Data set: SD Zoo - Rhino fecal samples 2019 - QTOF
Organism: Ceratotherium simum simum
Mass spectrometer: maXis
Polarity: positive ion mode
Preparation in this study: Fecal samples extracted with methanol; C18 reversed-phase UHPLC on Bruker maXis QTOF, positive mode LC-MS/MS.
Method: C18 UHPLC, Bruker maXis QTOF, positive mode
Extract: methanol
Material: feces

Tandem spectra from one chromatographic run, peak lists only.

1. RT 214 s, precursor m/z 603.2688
BEGIN PEAKS
415.164(100)
263.080(68)
245.070(46)
416.166(24)
227.059(20)
264.084(8)
281.090(6)
433.177(6)
417.158(5)
246.073(5)
END PEAKS

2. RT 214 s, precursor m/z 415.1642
BEGIN PEAKS
245.071(100)
263.081(60)
227.059(47)
209.048(18)
228.059(9)
246.077(9)
264.084(6)
210.052(5)
281.089(5)
209.079(5)
END PEAKS

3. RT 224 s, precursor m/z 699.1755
BEGIN PEAKS
387.074(100)
369.065(59)
388.079(26)
343.086(16)
325.076(12)
699.177(12)
353.102(11)
367.211(8)
367.174(7)
370.074(6)
END PEAKS

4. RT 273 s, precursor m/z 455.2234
BEGIN PEAKS
298.238(100)
439.354(65)
142.123(21)
299.242(15)
209.080(10)
267.120(10)
440.359(8)
137.058(7)
171.150(5)
216.208(5)
END PEAKS

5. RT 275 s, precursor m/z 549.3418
BEGIN PEAKS
300.183(100)
299.176(67)
301.186(30)
425.264(26)
549.343(21)
424.260(10)
547.308(8)
137.058(7)
123.041(7)
426.268(6)
END PEAKS

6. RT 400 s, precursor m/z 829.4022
BEGIN PEAKS
829.398(100)
209.080(11)
123.042(9)
139.074(7)
253.102(6)
237.111(6)
181.084(6)
137.057(6)
197.081(6)
381.192(6)
END PEAKS

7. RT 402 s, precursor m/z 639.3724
BEGIN PEAKS
639.377(100)
123.042(16)
237.109(13)
637.356(13)
144.076(12)
295.152(11)
181.085(11)
209.078(11)
223.092(9)
197.080(9)
END PEAKS

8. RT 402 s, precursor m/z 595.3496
BEGIN PEAKS
595.347(100)
237.110(16)
123.041(16)
209.081(12)
177.124(11)
89.058(10)
251.128(10)
593.289(10)
353.191(10)
251.084(10)
END PEAKS

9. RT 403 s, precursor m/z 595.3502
BEGIN PEAKS
595.346(100)
295.152(9)
593.680(8)
89.061(7)
121.064(6)
123.044(6)
133.086(5)
235.128(5)
566.661(5)
209.076(4)
END PEAKS

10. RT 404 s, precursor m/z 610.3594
BEGIN PEAKS
610.360(100)
608.019(16)
121.064(14)
255.122(13)
181.085(13)
123.040(13)
247.206(12)
137.057(11)
573.345(11)
195.099(9)
END PEAKS

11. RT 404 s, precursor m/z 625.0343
BEGIN PEAKS
622.028(100)
623.031(20)
540.007(14)
477.989(5)
558.016(4)
625.033(4)
455.988(3)
393.969(3)
END PEAKS

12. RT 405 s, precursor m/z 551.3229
BEGIN PEAKS
551.321(100)
523.270(49)
524.274(27)
525.285(24)
451.228(21)
549.652(17)
133.087(15)
549.316(13)
123.042(13)
495.277(13)
END PEAKS

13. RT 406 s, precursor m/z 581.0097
BEGIN PEAKS
581.009(100)
123.043(18)
579.336(16)
209.081(15)
578.994(15)
195.100(13)
197.078(12)
211.093(12)
177.091(11)
193.085(11)
END PEAKS

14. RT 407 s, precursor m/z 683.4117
BEGIN PEAKS
683.408(100)
133.085(3)
89.060(3)
247.206(3)
291.235(2)
181.084(2)
166.091(2)
121.063(2)
123.041(2)
137.058(2)
END PEAKS

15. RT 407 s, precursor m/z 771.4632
BEGIN PEAKS
771.461(100)
137.060(5)
123.042(4)
237.109(4)
181.083(4)
323.146(4)
89.062(3)
705.924(3)
451.232(3)
209.079(3)
END PEAKS

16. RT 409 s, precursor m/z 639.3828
BEGIN PEAKS
639.382(100)
133.086(6)
89.060(3)
123.041(3)
237.110(3)
291.231(2)
595.856(2)
223.093(2)
147.082(2)
197.080(2)
END PEAKS

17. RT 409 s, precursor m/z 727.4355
BEGIN PEAKS
727.436(100)
137.058(5)
123.041(4)
133.085(3)
237.111(3)
329.155(3)
291.233(2)
295.153(2)
385.179(2)
255.125(2)
END PEAKS

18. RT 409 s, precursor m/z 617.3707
BEGIN PEAKS
617.368(100)
540.007(38)
477.986(19)
558.021(12)
455.989(9)
393.973(9)
475.995(8)
415.971(7)
331.952(5)
614.357(5)
END PEAKS

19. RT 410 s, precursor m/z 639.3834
BEGIN PEAKS
639.381(100)
133.085(5)
209.076(5)
195.100(4)
197.078(4)
89.062(4)
351.175(4)
121.063(3)
147.082(3)
123.043(3)
END PEAKS

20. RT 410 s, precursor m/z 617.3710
BEGIN PEAKS
617.369(100)
540.005(48)
477.992(21)
558.015(18)
393.969(12)
475.992(10)
331.953(9)
455.987(8)
413.977(7)
133.087(6)
END PEAKS

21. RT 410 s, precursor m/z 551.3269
BEGIN PEAKS
551.330(100)
123.042(14)
523.267(13)
133.084(10)
549.325(10)
89.060(10)
121.065(9)
197.078(7)
279.158(7)
237.108(6)
END PEAKS

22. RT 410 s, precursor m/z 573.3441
BEGIN PEAKS
573.345(100)
123.042(13)
197.078(12)
311.143(10)
123.081(8)
181.083(7)
295.150(6)
295.114(6)
247.209(6)
237.108(6)
END PEAKS

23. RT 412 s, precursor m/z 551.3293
BEGIN PEAKS
551.335(100)
123.042(23)
209.078(15)
197.081(15)
481.299(14)
323.149(14)
523.266(13)
549.364(13)
522.226(13)
295.150(12)
END PEAKS

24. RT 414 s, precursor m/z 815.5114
BEGIN PEAKS
815.513(100)
123.041(5)
181.085(5)
237.109(4)
137.060(4)
197.077(4)
439.222(3)
253.105(3)
255.119(3)
369.190(3)
END PEAKS

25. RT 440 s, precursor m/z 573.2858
BEGIN PEAKS
123.041(100)
163.074(55)
137.056(53)
181.081(52)
223.095(52)
253.140(49)
237.108(41)
255.119(39)
571.397(38)
179.103(37)
END PEAKS

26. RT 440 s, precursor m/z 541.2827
BEGIN PEAKS
541.283(100)
538.254(52)
340.323(27)
209.080(22)
195.098(17)
539.255(16)
123.042(16)
465.223(15)
295.154(14)
179.103(13)
END PEAKS

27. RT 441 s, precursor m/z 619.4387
BEGIN PEAKS
540.007(100)
619.441(89)
477.990(35)
558.017(28)
455.989(22)
475.992(18)
415.975(17)
393.968(16)
413.979(12)
331.956(12)
END PEAKS

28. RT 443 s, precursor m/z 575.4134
BEGIN PEAKS
575.414(100)
123.041(8)
197.080(3)
181.086(3)
279.118(3)
237.110(3)
295.159(2)
573.423(2)
195.099(2)
209.079(2)
END PEAKS

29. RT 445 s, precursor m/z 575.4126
BEGIN PEAKS
575.414(100)
123.042(16)
255.119(11)
197.076(10)
237.110(9)
137.057(8)
195.097(7)
311.153(7)
329.154(7)
181.083(6)
END PEAKS

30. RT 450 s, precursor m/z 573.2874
BEGIN PEAKS
181.083(100)
123.042(95)
295.153(73)
255.121(66)
209.081(58)
221.116(56)
309.166(53)
327.142(49)
179.066(47)
137.059(47)
END PEAKS

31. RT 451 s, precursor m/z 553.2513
BEGIN PEAKS
551.267(100)
553.251(27)
478.239(13)
509.257(9)
525.254(6)
479.248(5)
523.269(5)
237.112(4)
481.260(4)
123.041(3)
END PEAKS

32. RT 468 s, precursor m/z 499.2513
BEGIN PEAKS
123.043(100)
496.278(98)
179.068(66)
181.083(55)
255.120(43)
497.272(37)
193.085(36)
179.106(36)
251.120(34)
237.111(33)
END PEAKS

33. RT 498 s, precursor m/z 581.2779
BEGIN PEAKS
581.279(100)
123.040(19)
550.257(19)
223.096(15)
293.134(15)
579.308(15)
209.078(15)
179.068(14)
295.151(14)
265.106(13)
END PEAKS

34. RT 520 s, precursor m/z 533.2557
BEGIN PEAKS
123.042(100)
197.078(81)
255.120(65)
211.095(60)
137.054(57)
531.363(43)
531.436(40)
476.270(38)
209.076(29)
183.062(28)
END PEAKS

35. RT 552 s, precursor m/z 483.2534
BEGIN PEAKS
123.041(100)
237.110(76)
137.057(63)
223.093(61)
181.085(61)
209.077(58)
483.252(55)
123.080(51)
179.069(49)
193.081(49)
END PEAKS

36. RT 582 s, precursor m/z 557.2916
BEGIN PEAKS
123.041(100)
237.108(59)
181.083(50)
195.098(39)
137.057(38)
197.079(30)
209.079(29)
223.094(26)
295.152(25)
255.121(21)
END PEAKS

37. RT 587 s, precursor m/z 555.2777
BEGIN PEAKS
123.041(100)
181.084(57)
237.110(53)
195.100(50)
177.089(41)
179.067(30)
193.084(30)
267.122(30)
295.153(30)
209.079(29)
END PEAKS

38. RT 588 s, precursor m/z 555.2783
BEGIN PEAKS
123.042(100)
181.085(75)
237.110(64)
251.125(49)
255.120(48)
195.099(43)
179.069(43)
295.151(40)
311.145(35)
137.058(34)
END PEAKS

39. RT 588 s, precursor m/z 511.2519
BEGIN PEAKS
123.041(100)
209.078(59)
237.108(39)
195.100(35)
121.063(33)
193.084(33)
137.057(31)
267.122(31)
179.069(27)
251.127(26)
END PEAKS

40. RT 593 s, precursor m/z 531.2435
BEGIN PEAKS
529.459(100)
123.042(82)
255.117(61)
197.079(50)
137.057(47)
181.085(39)
237.107(36)
211.095(34)
267.120(28)
209.080(27)
END PEAKS

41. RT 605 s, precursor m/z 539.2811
BEGIN PEAKS
123.042(100)
237.109(75)
181.084(74)
195.099(54)
295.155(39)
209.079(38)
537.300(35)
223.097(32)
351.177(32)
235.131(30)
END PEAKS

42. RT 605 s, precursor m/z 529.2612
BEGIN PEAKS
123.042(100)
209.077(55)
181.084(46)
197.079(46)
267.120(40)
137.057(37)
283.114(28)
237.108(28)
179.068(26)
251.125(26)
END PEAKS

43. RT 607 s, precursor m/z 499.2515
BEGIN PEAKS
123.041(100)
181.084(78)
195.099(53)
237.110(50)
255.122(39)
209.079(36)
197.076(35)
137.057(34)
295.153(31)
251.125(30)
END PEAKS

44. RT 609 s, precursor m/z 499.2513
BEGIN PEAKS
237.110(100)
123.042(96)
181.084(78)
197.080(54)
195.100(49)
223.095(45)
179.068(43)
193.083(42)
255.120(41)
137.057(39)
END PEAKS

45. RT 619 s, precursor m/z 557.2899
BEGIN PEAKS
181.084(100)
123.041(91)
237.110(83)
195.099(60)
197.078(56)
295.151(48)
137.057(43)
223.095(36)
183.063(35)
251.126(35)
END PEAKS

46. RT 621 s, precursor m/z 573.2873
BEGIN PEAKS
571.506(100)
123.041(96)
255.120(66)
329.158(56)
181.083(52)
237.109(49)
197.079(45)
137.057(40)
313.160(37)
295.150(37)
END PEAKS

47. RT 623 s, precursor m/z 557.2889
BEGIN PEAKS
123.042(100)
181.084(88)
237.109(68)
137.057(55)
197.080(54)
209.079(47)
195.099(44)
255.119(41)
295.151(34)
311.146(34)
END PEAKS

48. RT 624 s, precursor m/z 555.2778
BEGIN PEAKS
123.042(100)
193.084(68)
237.111(63)
181.084(61)
137.057(49)
195.100(46)
295.151(45)
209.079(40)
197.078(35)
251.124(35)
END PEAKS

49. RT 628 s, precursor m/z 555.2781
BEGIN PEAKS
123.042(100)
181.085(62)
237.110(43)
223.094(36)
295.147(34)
235.133(30)
195.100(30)
255.121(28)
553.298(26)
197.077(26)
END PEAKS

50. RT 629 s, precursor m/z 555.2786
BEGIN PEAKS
123.041(100)
237.109(71)
295.152(68)
181.083(66)
197.079(54)
137.057(54)
235.129(52)
193.085(50)
209.079(48)
195.098(45)
END PEAKS

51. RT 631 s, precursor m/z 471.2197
BEGIN PEAKS
123.042(100)
209.078(63)
181.083(44)
197.076(42)
469.244(41)
237.112(35)
267.118(35)
195.099(31)
137.057(31)
223.094(27)
END PEAKS

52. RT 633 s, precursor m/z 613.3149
BEGIN PEAKS
123.042(100)
181.083(76)
237.110(74)
137.057(67)
329.157(67)
255.120(64)
195.099(58)
295.151(52)
197.077(48)
209.080(46)
END PEAKS

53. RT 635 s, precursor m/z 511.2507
BEGIN PEAKS
123.042(100)
209.078(52)
181.085(50)
267.120(41)
193.082(41)
223.093(40)
251.127(38)
195.099(38)
295.151(37)
137.055(33)
END PEAKS

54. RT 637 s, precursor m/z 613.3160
BEGIN PEAKS
123.041(100)
181.084(95)
237.110(59)
295.151(59)
137.057(53)
255.120(51)
313.163(48)
209.079(46)
235.130(45)
195.099(44)
END PEAKS

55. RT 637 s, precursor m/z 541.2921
BEGIN PEAKS
123.042(100)
181.083(65)
295.151(63)
209.081(58)
237.110(57)
137.057(56)
235.129(42)
255.119(42)
195.098(41)
197.077(40)
END PEAKS

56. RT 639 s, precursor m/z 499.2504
BEGIN PEAKS
123.041(100)
181.083(58)
237.109(56)
195.100(40)
197.078(33)
251.125(33)
255.121(30)
179.103(29)
209.077(25)
309.169(25)
END PEAKS

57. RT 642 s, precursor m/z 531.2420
BEGIN PEAKS
123.042(100)
255.120(65)
137.057(63)
197.078(46)
237.108(41)
181.083(39)
211.094(33)
209.080(32)
267.122(30)
179.069(29)
END PEAKS

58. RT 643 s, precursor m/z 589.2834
BEGIN PEAKS
123.042(100)
197.079(88)
181.084(73)
137.057(68)
195.098(53)
237.110(52)
329.160(49)
255.119(49)
209.078(42)
211.092(35)
END PEAKS

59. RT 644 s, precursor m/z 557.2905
BEGIN PEAKS
123.042(100)
237.109(59)
181.084(54)
295.151(44)
137.057(43)
195.099(41)
255.119(41)
193.082(38)
197.078(35)
223.095(33)
END PEAKS

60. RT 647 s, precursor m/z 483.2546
BEGIN PEAKS
237.109(100)
123.042(97)
181.082(76)
295.152(71)
481.246(50)
193.085(50)
195.099(47)
209.078(45)
179.068(43)
137.058(43)
END PEAKS

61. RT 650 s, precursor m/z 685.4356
BEGIN PEAKS
685.436(100)
123.042(8)
181.083(7)
197.079(6)
137.058(5)
209.080(5)
237.110(4)
255.121(4)
329.156(4)
195.100(4)
END PEAKS

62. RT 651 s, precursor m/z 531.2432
BEGIN PEAKS
123.041(100)
137.057(67)
255.119(62)
197.079(61)
209.079(43)
181.084(40)
195.098(32)
251.126(29)
183.064(28)
253.104(27)
END PEAKS

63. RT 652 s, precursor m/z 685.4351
BEGIN PEAKS
685.436(100)
123.041(7)
137.057(5)
255.120(4)
329.158(3)
197.078(3)
181.083(3)
237.109(3)
209.078(3)
195.099(3)
END PEAKS

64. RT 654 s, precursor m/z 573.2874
BEGIN PEAKS
181.083(100)
123.041(76)
195.099(65)
237.110(64)
137.058(61)
197.078(48)
329.160(42)
255.118(40)
313.164(35)
179.068(33)
END PEAKS

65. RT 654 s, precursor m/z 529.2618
BEGIN PEAKS
123.042(100)
209.077(42)
137.057(35)
237.109(34)
181.084(34)
255.121(31)
267.119(31)
197.078(30)
223.094(29)
211.094(26)
END PEAKS

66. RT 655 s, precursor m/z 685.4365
BEGIN PEAKS
685.436(100)
123.042(3)
181.083(3)
255.123(2)
197.079(2)
137.058(2)
311.149(2)
237.111(2)
329.156(2)
251.125(2)
END PEAKS

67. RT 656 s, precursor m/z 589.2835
BEGIN PEAKS
123.042(100)
181.085(63)
329.158(58)
197.077(54)
211.095(45)
209.078(44)
237.110(42)
255.120(41)
137.058(40)
195.097(36)
END PEAKS

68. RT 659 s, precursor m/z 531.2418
BEGIN PEAKS
123.041(100)
255.119(77)
197.079(52)
179.067(47)
181.083(41)
195.099(38)
237.110(36)
267.118(36)
137.057(35)
209.079(33)
END PEAKS

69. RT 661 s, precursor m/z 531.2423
BEGIN PEAKS
123.042(100)
137.058(75)
197.078(63)
181.084(62)
255.120(60)
237.107(51)
193.084(41)
267.118(40)
211.093(40)
209.077(39)
END PEAKS

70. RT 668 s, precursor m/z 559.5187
BEGIN PEAKS
559.517(100)
123.042(10)
181.084(8)
137.057(6)
197.079(6)
255.122(5)
211.095(4)
295.151(4)
223.093(4)
235.130(3)
END PEAKS

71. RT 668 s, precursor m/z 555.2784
BEGIN PEAKS
123.041(100)
237.109(64)
181.083(62)
195.099(56)
295.154(52)
209.077(52)
137.056(45)
197.079(37)
251.125(36)
555.277(35)
END PEAKS

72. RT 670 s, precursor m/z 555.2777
BEGIN PEAKS
123.042(100)
181.084(93)
237.110(74)
137.056(62)
195.099(56)
209.079(56)
197.080(54)
295.150(50)
193.085(48)
179.067(46)
END PEAKS

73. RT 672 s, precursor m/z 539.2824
BEGIN PEAKS
282.280(100)
283.282(24)
281.295(20)
299.306(17)
123.042(10)
237.110(8)
181.083(7)
295.150(6)
179.068(5)
277.143(5)
END PEAKS

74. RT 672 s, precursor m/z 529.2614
BEGIN PEAKS
123.042(100)
181.084(57)
137.057(52)
209.080(50)
267.122(43)
255.119(38)
197.078(35)
179.068(34)
193.083(34)
195.098(33)
END PEAKS

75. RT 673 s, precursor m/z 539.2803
BEGIN PEAKS
282.280(100)
283.283(20)
123.042(19)
281.295(15)
299.305(14)
237.109(11)
181.083(10)
295.153(8)
197.079(6)
193.084(6)
END PEAKS

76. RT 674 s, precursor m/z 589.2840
BEGIN PEAKS
123.041(100)
181.083(65)
137.058(61)
197.079(57)
255.120(43)
195.098(38)
329.157(38)
183.061(29)
237.110(28)
179.067(26)
END PEAKS

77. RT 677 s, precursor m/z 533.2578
BEGIN PEAKS
123.042(100)
282.279(82)
181.083(56)
137.058(53)
197.078(51)
255.121(48)
211.095(39)
237.110(34)
251.127(33)
195.099(33)
END PEAKS

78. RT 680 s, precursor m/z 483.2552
BEGIN PEAKS
237.110(100)
123.042(79)
181.083(61)
195.098(57)
483.259(57)
209.079(56)
295.151(52)
179.068(46)
137.058(43)
251.126(43)
END PEAKS

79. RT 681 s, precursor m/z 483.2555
BEGIN PEAKS
123.042(100)
181.084(80)
237.108(74)
295.153(73)
195.099(52)
209.078(47)
179.067(46)
223.095(43)
483.260(40)
481.244(38)
END PEAKS

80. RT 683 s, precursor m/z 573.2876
BEGIN PEAKS
123.042(100)
181.084(87)
237.109(62)
197.078(61)
137.058(55)
255.121(52)
195.100(43)
295.153(38)
329.158(35)
183.062(35)
END PEAKS

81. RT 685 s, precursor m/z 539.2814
BEGIN PEAKS
282.280(100)
123.042(94)
237.109(76)
295.152(65)
181.084(62)
195.099(50)
235.130(49)
537.296(39)
209.078(38)
223.093(37)
END PEAKS

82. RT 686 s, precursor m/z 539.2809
BEGIN PEAKS
282.279(100)
123.042(84)
237.110(82)
181.083(73)
195.099(56)
295.151(56)
193.085(54)
209.080(49)
539.284(40)
537.266(40)
END PEAKS

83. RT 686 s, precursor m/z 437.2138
BEGIN PEAKS
123.042(100)
437.216(59)
209.078(56)
193.083(45)
237.111(37)
179.068(33)
251.123(31)
195.098(29)
181.082(27)
163.072(26)
END PEAKS

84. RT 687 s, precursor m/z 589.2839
BEGIN PEAKS
123.042(100)
181.084(88)
197.080(73)
255.120(64)
237.108(53)
329.157(51)
195.099(51)
211.093(46)
137.057(46)
589.292(39)
END PEAKS

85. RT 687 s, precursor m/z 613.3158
BEGIN PEAKS
123.042(100)
181.083(87)
137.058(79)
329.155(54)
195.098(48)
223.095(47)
237.111(46)
295.153(45)
209.079(44)
197.078(44)
END PEAKS

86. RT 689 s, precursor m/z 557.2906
BEGIN PEAKS
123.042(100)
181.084(72)
237.110(65)
195.099(50)
197.079(49)
209.077(41)
137.057(40)
295.154(38)
311.145(34)
193.082(34)
END PEAKS

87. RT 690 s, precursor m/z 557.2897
BEGIN PEAKS
123.041(100)
181.083(89)
195.100(70)
237.110(64)
197.078(60)
137.058(57)
255.120(52)
235.132(52)
209.078(47)
223.094(41)
END PEAKS

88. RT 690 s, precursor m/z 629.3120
BEGIN PEAKS
123.042(100)
181.084(77)
329.159(71)
197.078(61)
237.109(61)
195.097(60)
137.058(55)
255.121(50)
209.078(46)
325.161(34)
END PEAKS

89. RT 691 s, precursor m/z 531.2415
BEGIN PEAKS
123.041(100)
197.077(53)
209.079(48)
255.120(43)
181.082(35)
267.119(32)
137.057(30)
195.097(26)
237.111(25)
193.083(25)
END PEAKS

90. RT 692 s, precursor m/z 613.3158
BEGIN PEAKS
123.042(100)
237.109(92)
181.083(67)
195.098(64)
329.155(61)
295.150(52)
255.121(46)
193.083(46)
197.077(43)
311.146(42)
END PEAKS

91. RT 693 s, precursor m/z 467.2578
BEGIN PEAKS
123.042(100)
237.109(86)
465.237(47)
181.084(47)
467.264(47)
223.094(44)
295.149(35)
163.072(35)
179.068(34)
221.114(33)
END PEAKS

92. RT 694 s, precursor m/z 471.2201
BEGIN PEAKS
123.041(100)
209.076(71)
181.082(57)
197.079(45)
255.121(45)
267.120(43)
223.093(41)
137.058(37)
193.083(36)
179.069(34)
END PEAKS

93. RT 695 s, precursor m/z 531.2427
BEGIN PEAKS
123.042(100)
255.121(75)
137.057(63)
197.079(60)
181.083(55)
211.092(45)
179.067(43)
237.109(43)
209.077(42)
195.098(37)
END PEAKS

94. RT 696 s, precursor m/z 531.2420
BEGIN PEAKS
123.042(100)
137.057(67)
197.079(65)
181.084(59)
255.120(57)
209.079(48)
211.095(47)
195.099(37)
179.069(33)
267.122(33)
END PEAKS

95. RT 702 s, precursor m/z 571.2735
BEGIN PEAKS
123.041(100)
181.083(82)
137.058(73)
195.098(64)
237.110(61)
255.119(52)
209.078(51)
197.079(44)
295.152(44)
329.156(36)
END PEAKS

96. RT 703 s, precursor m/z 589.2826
BEGIN PEAKS
123.041(100)
197.078(88)
255.121(78)
181.083(69)
329.157(54)
137.058(53)
193.084(47)
195.098(42)
251.127(37)
211.094(36)
END PEAKS

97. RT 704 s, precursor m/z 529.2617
BEGIN PEAKS
123.041(100)
197.078(57)
209.079(51)
137.057(42)
181.084(41)
223.095(36)
255.120(27)
193.084(26)
195.097(26)
267.120(26)
END PEAKS

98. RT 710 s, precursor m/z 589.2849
BEGIN PEAKS
123.042(100)
181.083(56)
197.078(53)
255.119(49)
195.100(44)
237.111(43)
329.158(39)
137.058(38)
193.084(27)
179.069(26)
END PEAKS

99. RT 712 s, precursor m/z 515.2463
BEGIN PEAKS
123.042(100)
137.057(57)
255.119(54)
181.084(53)
237.111(46)
195.098(42)
197.079(36)
251.123(32)
209.079(29)
193.084(24)
END PEAKS

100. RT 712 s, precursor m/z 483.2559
BEGIN PEAKS
123.041(100)
181.083(87)
237.109(82)
295.151(58)
209.078(51)
179.068(44)
223.095(43)
195.098(43)
235.131(39)
481.277(34)
END PEAKS
